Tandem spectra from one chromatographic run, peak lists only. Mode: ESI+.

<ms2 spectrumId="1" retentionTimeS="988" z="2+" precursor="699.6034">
<mz>52.2838 62.6401 68.8092 69.2303 86.4912 89.8503 91.9980 95.0855 105.0697 131.0858 147.8860 151.2492 184.0735 223.9374 382.3098 384.3264 399.3354 401.3508 417.3478 584.7385 663.5750 666.0582</mz>
<intensity>10 9 11 10 10 11 14 14 57 15 11 12 22 13 31 100 28 31 20 16 17 13</intensity>
</ms2>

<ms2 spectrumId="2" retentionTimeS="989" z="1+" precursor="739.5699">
<mz>58.0782 59.0604 86.0963 124.9996 171.1403 184.0732 185.0771 263.3014 381.3787 483.1165 484.3841 587.2618 621.7209</mz>
<intensity>2 5 12 3 3 100 6 3 3 3 3 3 3</intensity>
</ms2>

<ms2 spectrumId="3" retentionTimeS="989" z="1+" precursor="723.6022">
<mz>59.0495 91.9982 143.9417 184.0733 284.8622 413.4643 723.6009</mz>
<intensity>3 4 3 27 3 3 100</intensity>
</ms2>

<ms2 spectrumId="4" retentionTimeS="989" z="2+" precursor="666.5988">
<mz>64.3142 83.0858 100.1120 101.1095 101.1152 105.0698 117.1386 118.1420 131.0857 153.9903 212.2729 246.5574 273.3622 313.4917 339.9714 364.3564 365.3604 366.3719 367.3745 381.3835 382.3871 383.3995 384.3258 384.4021 385.3286 488.6383 628.6699 648.6481</mz>
<intensity>3 5 100 3 18 4 20 5 6 3 3 3 3 3 3 9 16 10 18 48 68 60 3 62 8 3 3 83</intensity>
</ms2>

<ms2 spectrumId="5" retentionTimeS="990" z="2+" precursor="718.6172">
<mz>61.2371 70.4162 86.0964 105.0698 106.0728 117.0696 122.0961 131.0858 177.9986 184.0733 185.0764 278.5876 372.3238 384.3248 385.3289 387.3449 388.3496 401.3544 403.3643 483.1711 601.2311</mz>
<intensity>7 9 15 56 9 11 10 9 11 100 12 9 15 39 46 24 11 16 13 12 11</intensity>
</ms2>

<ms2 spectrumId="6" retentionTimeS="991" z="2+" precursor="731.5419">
<mz>74.0960 86.0963 105.0698 106.0732 117.0697 118.0730 122.0962 124.9996 131.0855 132.0887 145.1011 184.0733 185.0767 201.1632 215.1796 355.2996 356.3015 367.2992 368.3020 384.3259 385.3288 386.3409 387.3445 401.3527 402.3551 403.3674 404.3710 668.6136</mz>
<intensity>3 3 67 11 12 3 11 2 15 4 5 58 10 3 2 8 8 3 4 55 63 85 100 25 32 26 28 16</intensity>
</ms2>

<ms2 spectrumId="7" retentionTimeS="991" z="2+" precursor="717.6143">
<mz>60.0809 86.0964 105.0699 106.0736 117.0697 120.0810 122.0962 131.0854 145.1012 184.0734 355.2976 358.3088 359.3133 372.3265 373.3300 375.3361 382.3094 384.3253 385.3290 386.3399 387.3439 399.3351 400.3210 401.3515 402.3542 403.3659 417.3477 668.6080</mz>
<intensity>10 10 77 7 13 6 16 23 10 100 9 21 16 22 8 6 19 84 41 31 42 15 10 31 16 9 20 6</intensity>
</ms2>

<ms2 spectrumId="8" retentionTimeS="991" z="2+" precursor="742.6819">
<mz>52.6995 55.5595 58.0654 60.0809 61.0462 67.0421 70.4956 81.4277 86.0964 103.3039 105.0694 117.0698 120.7905 131.0856 137.6435 144.0897 144.1874 184.0735 185.0770 317.8516 340.5386 372.1096 384.3265 386.3412 401.3527 480.7445 661.3609 695.3392</mz>
<intensity>3 3 8 9 3 4 5 3 9 4 20 6 4 12 5 5 4 100 8 4 5 5 52 6 16 5 5 6</intensity>
</ms2>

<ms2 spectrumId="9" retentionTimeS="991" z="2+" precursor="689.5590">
<mz>86.0963 104.1070 105.0698 184.0733 358.3088 359.3125 376.3379 384.3260 385.3287 402.3530</mz>
<intensity>7 2 4 100 6 5 2 3 5 3</intensity>
</ms2>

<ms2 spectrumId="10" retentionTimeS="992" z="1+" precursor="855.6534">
<mz>91.9917 259.3127 270.3054 271.3122 289.3234 495.5265 513.5368</mz>
<intensity>3 12 3 100 11 4 12</intensity>
</ms2>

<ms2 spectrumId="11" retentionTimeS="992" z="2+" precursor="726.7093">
<mz>60.1780 73.5307 73.5550 83.0861 87.8143 100.1121 117.1386 123.5927 130.6981 135.4661 141.1541 152.7553 154.6544 158.2841 176.7152 180.4398 184.0735 286.6154 328.7889 345.7156 364.3566 381.3837 484.9726 528.0928 645.6282 663.6410 698.0716 729.8183</mz>
<intensity>4 4 4 4 4 43 5 4 4 5 5 4 4 4 4 4 17 4 5 4 23 100 5 6 72 5 5 4</intensity>
</ms2>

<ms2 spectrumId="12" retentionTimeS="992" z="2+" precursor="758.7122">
<mz>63.9391 74.0964 74.7788 77.3050 105.0696 106.7112 112.8950 113.9187 113.9271 130.4974 133.1196 135.1142 136.7485 161.0779 184.0733 185.0760 277.0471 353.1474 384.3249 386.3427 401.3514 414.3731 507.1680 516.4850 575.4814 750.3417</mz>
<intensity>6 100 7 6 19 8 8 6 7 7 7 8 6 8 51 9 7 8 28 12 19 44 7 8 8 8</intensity>
</ms2>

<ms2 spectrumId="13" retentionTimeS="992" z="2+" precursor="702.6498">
<mz>81.0700 83.0855 95.0856 105.0698 106.0733 117.0698 120.0808 122.0965 131.0855 132.0888 143.0854 145.1012 159.1164 171.1167 173.1323 187.1486 355.3003 356.3013 358.3100 367.3000 368.3037 375.3370 384.3257 385.3289 401.3526 402.3553 639.5834 666.6008</mz>
<intensity>3 4 3 57 6 22 3 9 23 3 4 10 4 3 4 6 12 10 82 8 3 18 100 80 39 35 8 8</intensity>
</ms2>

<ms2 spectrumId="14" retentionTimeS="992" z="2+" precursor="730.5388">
<mz>86.0962 105.0698 117.0696 122.0963 131.0854 145.1005 173.1328 184.0732 355.2997 367.3005 384.3255 385.3286 386.3410 401.3518 403.3673 667.6107</mz>
<intensity>3 42 7 7 12 4 2 39 7 4 58 5 100 24 22 8</intensity>
</ms2>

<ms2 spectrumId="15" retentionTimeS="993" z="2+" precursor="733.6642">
<mz>86.0964 105.0697 124.9999 131.0854 184.0733 384.3252 385.3297 386.3340 387.3439 388.3457 401.3530 402.3551 666.6002</mz>
<intensity>8 6 3 3 100 9 13 3 3 4 6 8 3</intensity>
</ms2>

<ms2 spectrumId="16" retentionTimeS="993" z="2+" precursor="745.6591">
<mz>60.0809 65.3324 77.4804 86.0962 95.0852 105.0700 106.0733 110.8062 112.0822 122.0965 131.0852 184.0730 196.0159 203.0441 271.8887 272.6332 384.3265 385.3291 386.3405 387.3441 401.3541 402.2222 402.3530 403.3660 404.3704 484.6343 519.0494 665.5920</mz>
<intensity>13 5 5 12 5 26 6 4 4 5 14 100 5 5 5 6 51 23 30 32 31 6 12 8 7 6 6 6</intensity>
</ms2>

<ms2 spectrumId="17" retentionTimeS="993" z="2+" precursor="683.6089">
<mz>83.0854 95.0853 100.1119 101.1156 105.0697 117.0696 117.1386 122.0966 131.0853 143.0861 145.1012 157.1010 159.1170 171.1169 173.1321 187.1487 201.1642 355.2989 364.3559 365.3594 366.3643 367.3021 381.3834 382.3864 383.3893 384.3253 401.3518 647.6349</mz>
<intensity>3 3 20 5 30 15 4 4 24 2 9 3 5 3 3 3 3 14 3 8 3 5 14 29 17 100 31 30</intensity>
</ms2>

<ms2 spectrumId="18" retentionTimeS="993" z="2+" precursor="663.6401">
<mz>83.0853 100.1120 117.1385 364.3564 381.3835 495.2657 551.3262 645.6288</mz>
<intensity>3 48 12 24 100 3 2 30</intensity>
</ms2>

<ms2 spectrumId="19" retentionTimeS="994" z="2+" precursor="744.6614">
<mz>60.0808 86.0963 91.9908 104.1072 105.0697 117.0697 122.0962 131.0854 136.4863 173.3459 184.0730 185.0767 187.0554 197.1317 293.3774 355.3001 367.3002 382.3088 384.3253 386.3412 399.3363 400.3216 401.3520 403.3685 417.3458 622.7065 663.5735 667.6122</mz>
<intensity>21 6 7 5 54 13 12 20 5 5 65 6 5 5 5 12 5 12 92 100 8 11 41 28 11 5 7 8</intensity>
</ms2>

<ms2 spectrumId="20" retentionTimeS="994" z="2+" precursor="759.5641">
<mz>59.0492 59.0605 74.0964 86.0963 105.0695 114.2552 121.0872 124.9997 140.3233 172.1559 184.0732 214.7684 285.2880 385.3271 414.3726 415.3712 437.5403 483.1082</mz>
<intensity>3 13 14 10 3 2 2 5 2 2 100 3 3 3 4 4 2 3</intensity>
</ms2>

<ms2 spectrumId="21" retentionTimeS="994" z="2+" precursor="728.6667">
<mz>95.0854 105.0698 117.0698 122.0964 131.0854 143.0858 145.1013 159.1168 173.1325 187.1477 201.1642 215.1792 337.2896 355.2992 367.2972 384.3256 386.3412 401.3520 665.5977</mz>
<intensity>3 24 15 3 19 3 7 3 2 3 3 3 2 13 7 100 2 46 9</intensity>
</ms2>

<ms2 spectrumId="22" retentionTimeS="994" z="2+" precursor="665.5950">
<mz>55.0543 83.0856 100.1119 105.0698 117.0698 117.1385 131.0854 364.3566 366.3723 381.3835 382.3876 383.3987 384.3257 647.6439</mz>
<intensity>2 5 100 4 3 24 2 20 22 92 5 93 7 53</intensity>
</ms2>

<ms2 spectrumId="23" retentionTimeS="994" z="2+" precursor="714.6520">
<mz>66.0436 67.0080 91.9907 105.0699 117.0697 128.0993 131.0854 145.1003 152.7187 159.9919 173.9309 184.0732 198.6317 215.6789 259.7652 285.1447 384.3268 386.3401 401.3518 415.3744 701.1915</mz>
<intensity>7 8 8 43 14 8 22 8 7 8 8 88 9 10 8 9 100 51 50 14 11</intensity>
</ms2>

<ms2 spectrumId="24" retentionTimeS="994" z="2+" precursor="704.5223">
<mz>86.0963 91.9913 105.0698 106.0731 117.0698 118.0732 122.0961 131.0857 132.0891 146.1046 184.0732 356.2996 357.3065 358.3101 359.3133 360.3166 375.3368 376.3403 377.3431 384.3255 385.3288 386.3315 387.3373 401.3508 402.3571 403.3568 404.3629 641.5840</mz>
<intensity>10 5 34 16 6 5 5 8 6 4 100 5 5 22 45 23 4 12 6 17 39 40 8 4 17 15 5 7</intensity>
</ms2>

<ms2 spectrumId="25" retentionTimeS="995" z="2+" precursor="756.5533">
<mz>74.0963 86.0964 125.0000 146.9814 166.3907 184.0733 215.7437 221.4730 224.1278 384.3276 483.0828 716.9264</mz>
<intensity>10 9 3 2 2 100 2 2 3 2 3 2</intensity>
</ms2>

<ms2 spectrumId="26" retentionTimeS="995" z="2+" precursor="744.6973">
<mz>59.0605 60.0809 95.5003 105.0698 106.1249 122.0964 131.0853 145.1007 159.1170 160.7775 173.1315 184.0731 187.1483 262.2857 294.1060 355.1828 355.2982 382.3098 384.3254 385.0548 386.3411 399.3349 400.3197 401.3521 403.3694 417.3422 663.5739 667.6118</mz>
<intensity>7 13 4 57 4 9 18 10 4 4 7 58 4 4 5 4 9 18 81 4 100 9 8 42 22 5 6 7</intensity>
</ms2>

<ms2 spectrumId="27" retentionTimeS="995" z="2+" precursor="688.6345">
<mz>60.9097 76.0493 81.0698 83.4578 100.6881 105.0697 106.0732 117.0698 122.0962 131.0856 135.2644 184.0738 259.0787 344.2927 355.2974 358.3097 375.3358 384.3246 385.3282 386.3332 387.3408 388.3473 389.3488 401.3520 547.4710 639.5794 697.7711 715.7375</mz>
<intensity>6 6 7 6 6 69 14 13 11 14 7 11 7 9 8 100 28 68 10 22 26 27 15 29 11 20 8 7</intensity>
</ms2>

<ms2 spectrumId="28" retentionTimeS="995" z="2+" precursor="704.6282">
<mz>86.0963 105.0698 106.0732 117.0698 118.0734 122.0962 131.0856 132.0886 146.1044 184.0733 355.2969 356.3015 357.3048 358.3095 359.3134 360.3172 375.3357 376.3415 377.3401 384.3253 385.3289 386.3330 387.3373 401.3508 402.3544 403.3586 404.3618 641.5841</mz>
<intensity>8 26 12 7 5 4 10 5 4 100 3 6 6 18 39 19 4 13 6 13 33 32 12 8 16 17 3 8</intensity>
</ms2>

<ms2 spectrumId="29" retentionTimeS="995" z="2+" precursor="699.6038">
<mz>52.8424 53.6814 78.3203 84.9296 85.2335 97.0520 105.0700 117.0695 120.0813 122.0962 131.0855 143.7558 154.3904 160.4520 160.4660 174.6552 184.0733 215.6214 355.2986 382.3106 384.3256 399.3369 401.3501 417.3459 683.8913</mz>
<intensity>6 5 6 6 6 5 29 7 6 11 16 7 6 6 8 7 100 7 8 23 52 13 22 10 7</intensity>
</ms2>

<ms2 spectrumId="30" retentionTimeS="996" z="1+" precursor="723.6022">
<mz>65.0871 103.0968 126.1026 184.0732 257.1870 271.9024 272.1708 273.0872 287.8413 413.0961 677.9219 723.6003</mz>
<intensity>3 4 4 14 3 4 3 4 4 4 4 100</intensity>
</ms2>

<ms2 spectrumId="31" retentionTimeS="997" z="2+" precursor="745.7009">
<mz>58.9759 60.0809 72.0808 86.0963 105.0698 106.0731 117.0699 122.0962 129.1667 131.0854 142.5249 145.1011 184.0733 265.2532 304.0756 346.8286 351.7932 355.2993 384.3251 385.3302 386.3428 387.3450 401.3517 402.3554 404.3688 502.8008 665.5950 668.6115</mz>
<intensity>5 13 5 8 44 11 14 6 5 19 6 6 100 6 6 6 6 11 65 35 33 39 43 23 9 7 12 11</intensity>
</ms2>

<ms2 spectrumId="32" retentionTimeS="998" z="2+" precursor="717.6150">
<mz>95.0853 105.0698 106.0732 117.0698 122.0966 131.0857 143.0865 145.1011 184.0733 201.1634 355.2989 356.3026 358.3100 359.3133 372.3251 373.3285 382.3112 384.3263 385.3293 386.3423 387.3460 399.3370 400.3208 401.3503 402.3550 404.3688 417.3479 668.6140</mz>
<intensity>6 88 14 16 15 20 6 10 54 7 15 9 10 6 40 31 12 100 39 31 40 8 10 25 23 14 13 10</intensity>
</ms2>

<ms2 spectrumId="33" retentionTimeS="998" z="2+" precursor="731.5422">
<mz>74.0963 86.0963 95.0855 105.0698 106.0732 117.0698 118.0732 122.0964 131.0856 132.0887 143.0856 145.1009 159.1171 184.0734 185.0757 201.1645 355.3004 356.3030 367.2987 384.3257 385.3290 386.3412 387.3446 401.3519 402.3559 403.3682 404.3717 668.6160</mz>
<intensity>3 3 3 80 17 13 2 10 17 4 3 6 2 34 4 3 8 9 3 46 50 94 100 16 22 17 19 11</intensity>
</ms2>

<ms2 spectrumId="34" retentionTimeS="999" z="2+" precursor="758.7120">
<mz>59.3164 59.5855 65.8984 73.7660 74.0965 89.0678 89.2809 105.0700 122.0963 131.0849 139.2015 184.0737 186.0789 194.6504 210.9226 216.2889 220.4762 225.1438 243.9029 285.4932 295.8875 384.3248 386.3404 401.3508 414.3729 431.3993</mz>
<intensity>5 6 5 5 100 5 5 21 8 9 5 67 6 7 6 6 5 5 6 6 6 40 11 16 39 10</intensity>
</ms2>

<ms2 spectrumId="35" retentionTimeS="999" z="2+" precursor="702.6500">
<mz>95.0855 105.0698 106.0732 117.0698 118.0733 120.0809 122.0960 131.0855 132.0888 141.0701 143.0852 145.1009 173.1328 184.0732 187.1479 215.1791 355.2973 356.3031 358.3098 367.3000 368.3019 375.3358 384.3255 385.3289 401.3524 402.3555 639.5853 666.6038</mz>
<intensity>4 66 6 21 5 4 8 27 5 3 5 11 4 5 6 4 15 11 75 5 4 20 100 86 48 40 8 9</intensity>
</ms2>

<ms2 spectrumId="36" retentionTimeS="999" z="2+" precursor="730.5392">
<mz>105.0698 117.0698 122.0963 131.0854 145.1009 173.1321 184.0733 187.1480 355.2990 367.2979 384.3256 385.3289 386.3412 401.3519 403.3679 667.6124</mz>
<intensity>40 8 7 10 4 2 25 2 8 3 60 2 100 27 25 9</intensity>
</ms2>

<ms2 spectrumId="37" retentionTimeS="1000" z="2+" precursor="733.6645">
<mz>86.0963 105.0697 106.0733 117.0696 124.9996 131.0853 184.0732 355.2984 356.3016 384.3254 385.3293 386.3358 387.3437 388.3474 389.3492 401.3515 402.3554 403.3583 666.5972</mz>
<intensity>7 9 3 3 3 5 100 2 3 12 23 7 8 4 3 8 11 2 5</intensity>
</ms2>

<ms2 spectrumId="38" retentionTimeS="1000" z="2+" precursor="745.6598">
<mz>54.9706 59.0493 60.0808 60.2104 86.0963 99.9079 105.0697 106.0731 115.5408 117.0698 122.0966 131.0855 169.8737 173.1324 184.0734 192.1047 355.2986 384.3259 385.3289 386.3410 387.3455 401.3535 402.3551 403.3693 404.3715 576.4951</mz>
<intensity>5 8 21 6 7 5 56 9 6 16 6 17 6 7 100 6 11 74 41 48 45 51 22 10 11 10</intensity>
</ms2>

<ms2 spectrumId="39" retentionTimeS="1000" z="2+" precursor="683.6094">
<mz>81.0697 83.0853 95.0854 100.1120 101.1153 105.0698 117.0696 117.1386 122.0962 131.0854 143.0852 145.1011 159.1168 187.1480 201.1645 355.2995 364.3566 365.3588 366.3633 367.2975 381.3836 382.3865 383.3899 384.3256 386.3404 401.3517 647.6351 665.5999</mz>
<intensity>2 4 3 26 9 28 15 5 3 20 4 8 3 3 3 13 4 10 4 5 19 37 27 100 4 32 43 4</intensity>
</ms2>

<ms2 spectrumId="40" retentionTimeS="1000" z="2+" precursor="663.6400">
<mz>100.1120 117.1388 364.3572 381.3833 439.2002 495.2624 551.3222 645.5242 645.6275</mz>
<intensity>53 11 25 100 3 6 2 2 29</intensity>
</ms2>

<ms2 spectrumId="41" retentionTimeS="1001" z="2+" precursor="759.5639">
<mz>59.0605 74.0963 86.0963 91.9918 105.0699 184.0733 384.3220 401.3491</mz>
<intensity>7 13 8 3 2 100 2 2</intensity>
</ms2>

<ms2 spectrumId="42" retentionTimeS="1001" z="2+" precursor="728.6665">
<mz>95.0855 105.0698 117.0698 122.0961 131.0856 143.0853 145.1011 159.1170 173.1326 184.0735 187.1482 201.1636 355.2992 367.2981 384.3257 386.3411 401.3524 665.5997</mz>
<intensity>2 23 12 4 14 3 6 2 3 2 2 3 12 4 100 5 45 8</intensity>
</ms2>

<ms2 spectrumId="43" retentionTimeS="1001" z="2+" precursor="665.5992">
<mz>55.0544 57.0699 83.0855 95.0854 100.1120 105.0700 117.1385 364.3562 366.3719 381.3835 382.3867 383.3988 384.3253 647.6439</mz>
<intensity>2 2 4 2 100 2 19 22 24 97 2 99 3 70</intensity>
</ms2>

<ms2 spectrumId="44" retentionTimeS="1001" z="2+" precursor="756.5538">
<mz>60.0809 74.0963 86.0964 120.8690 131.9099 184.0733 340.9301 362.1342 437.9841 480.7493 621.9812 708.0486</mz>
<intensity>3 7 7 2 2 100 2 2 2 2 2 2</intensity>
</ms2>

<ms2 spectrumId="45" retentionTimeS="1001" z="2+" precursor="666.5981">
<mz>53.8309 57.0700 83.0854 85.4720 87.6383 100.1120 101.1153 105.0698 117.1385 118.1419 122.0306 195.3307 234.6958 357.1413 364.3571 365.3602 366.3709 367.3774 381.3835 382.3865 383.3986 384.3253 384.4021 385.3254 394.6217 586.2517 648.6473 677.7722</mz>
<intensity>2 2 7 2 2 100 15 3 23 5 2 2 2 2 13 20 13 19 57 71 47 5 70 4 3 2 87 2</intensity>
</ms2>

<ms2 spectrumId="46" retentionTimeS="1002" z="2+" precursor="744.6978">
<mz>59.0604 60.0809 83.0853 86.0968 105.0698 117.0697 122.0961 126.3438 131.0855 143.0850 145.1009 158.0243 184.0729 185.0769 355.2995 367.2967 382.3096 384.3255 386.3412 399.3395 400.3152 400.3620 401.3521 403.3661 521.8179 663.5786 667.6097 681.5885</mz>
<intensity>5 18 4 5 70 16 10 4 13 5 6 4 42 4 14 4 12 91 100 8 6 5 43 23 4 6 5 5</intensity>
</ms2>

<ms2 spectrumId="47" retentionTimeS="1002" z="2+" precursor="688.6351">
<mz>81.0699 83.0855 105.0697 106.0731 115.8428 122.0968 131.0854 132.0886 147.8821 173.1321 184.0737 204.1186 344.2926 355.2982 358.3096 375.3370 384.3262 385.3287 386.3343 387.3419 388.3468 389.3506 401.3533 505.2122 510.4495 547.4694 664.8639 688.6384</mz>
<intensity>7 7 70 16 6 7 16 9 6 7 14 6 8 9 100 19 55 15 25 29 31 15 24 7 7 6 8 14</intensity>
</ms2>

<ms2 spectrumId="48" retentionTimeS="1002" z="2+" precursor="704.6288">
<mz>86.0962 105.0697 106.0732 117.0700 122.0958 125.0004 131.0855 132.0888 183.7860 184.0733 271.8321 356.3019 358.3073 359.3128 360.3149 375.3384 376.3392 384.3270 385.3295 386.3321 387.3360 401.3518 402.3535 403.3600 404.3613 641.5839 668.6048 704.6299</mz>
<intensity>6 20 10 5 5 4 7 5 3 100 3 4 16 28 17 4 9 13 30 26 9 8 14 16 4 4 5 9</intensity>
</ms2>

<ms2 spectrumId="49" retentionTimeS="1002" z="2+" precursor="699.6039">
<mz>53.6666 54.7067 67.2323 78.3072 86.0960 100.1126 105.0696 117.0698 128.8765 131.0853 146.8056 162.8568 183.8106 184.0732 355.3000 367.3000 378.2524 382.3124 384.3266 399.3351 400.3176 400.3636 401.3519 417.3462 424.7053</mz>
<intensity>7 5 6 7 7 8 42 11 6 11 6 6 7 100 15 7 7 17 66 18 12 7 23 14 8</intensity>
</ms2>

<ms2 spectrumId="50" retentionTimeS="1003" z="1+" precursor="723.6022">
<mz>88.9790 92.8851 151.1918 173.8587 184.0735 234.2573 355.8246 403.0726 606.3372 723.5998</mz>
<intensity>4 4 4 4 20 4 5 5 4 100</intensity>
</ms2>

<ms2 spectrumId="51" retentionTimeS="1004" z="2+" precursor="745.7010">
<mz>54.2763 60.0810 63.0806 86.0962 91.3986 91.9911 104.5924 105.0697 106.0730 106.1039 117.0698 122.0961 123.9236 131.0855 145.1007 159.7144 184.0735 272.8285 355.3003 384.3259 385.3280 386.3395 387.3445 401.3555 402.3559 403.3663 404.3711 463.4055</mz>
<intensity>8 17 6 9 7 8 7 72 8 7 13 10 7 23 10 7 86 8 11 100 50 62 64 57 27 14 16 9</intensity>
</ms2>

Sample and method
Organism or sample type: Homo sapiens
Mass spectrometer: Thermo Q Exactive Orbitrap
Sample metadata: material: lung cancer cells; time: 24 hours; method: reversed phase C30, positive mode; genotype: wild type; strain: A549; chromatography: Reversed phase; Phenomenex Kinetex C18 (150 x 2.1mm,2.6um)
Data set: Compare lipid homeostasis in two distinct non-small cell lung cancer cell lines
